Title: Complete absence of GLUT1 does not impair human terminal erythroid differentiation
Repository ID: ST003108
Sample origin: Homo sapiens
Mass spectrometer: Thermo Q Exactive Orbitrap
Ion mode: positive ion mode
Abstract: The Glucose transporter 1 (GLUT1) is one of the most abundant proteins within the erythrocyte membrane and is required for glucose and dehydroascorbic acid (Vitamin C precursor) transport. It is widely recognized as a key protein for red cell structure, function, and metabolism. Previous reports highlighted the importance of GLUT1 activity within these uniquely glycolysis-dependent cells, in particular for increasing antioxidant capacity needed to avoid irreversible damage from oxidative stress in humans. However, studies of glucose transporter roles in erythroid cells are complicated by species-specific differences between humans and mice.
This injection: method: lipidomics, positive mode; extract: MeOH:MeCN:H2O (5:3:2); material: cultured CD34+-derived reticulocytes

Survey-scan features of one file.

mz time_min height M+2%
507.2850 1.40 2.2e4 -
277.2161 1.40 2.1e4 -
850.5788 1.40 1.8e4 -
219.0539 1.40 1.8e4 -
221.1233 1.40 1.7e4 -
766.5302 1.42 1.8e5 -
586.4520 1.42 1.8e5 -
386.3261 1.42 1.7e5 -
280.2634 1.42 7.1e4 -
846.5477 1.42 5.4e4 -
550.3160 1.42 5.1e4 -
567.3443 1.42 2.6e4 -
255.1951 1.42 2.3e4 -
293.2100 1.42 2.0e4 -
217.0256 1.42 1.9e4 -
542.4258 1.44 2.0e5 -
722.5039 1.44 2.0e5 -
363.2887 1.44 1.5e5 -
523.3413 1.44 1.2e5 -
299.2579 1.44 8.9e4 -
467.2787 1.44 8.5e4 -
158.0488 1.44 3.2e4 -
259.1691 1.44 3.0e4 -
216.0276 1.44 2.8e4 -
441.7876 1.47 1.4e5 -
325.3210 1.47 1.0e5 -
247.2416 1.47 8.4e4 -
494.3237 1.47 6.6e4 -
424.2193 1.47 5.6e4 -
485.3570 1.47 3.1e4 -
574.3158 1.49 2.3e5 -
418.2108 1.49 1.2e5 -
387.2884 1.49 9.7e4 -
440.1928 1.49 4.9e4 -
371.1006 1.51 2.1e5 -
240.2682 1.51 1.8e5 -
632.1707 1.51 1.7e5 -
272.2580 1.51 1.2e5 -
820.5975 1.51 7.0e4 -
535.3030 1.51 4.5e4 -
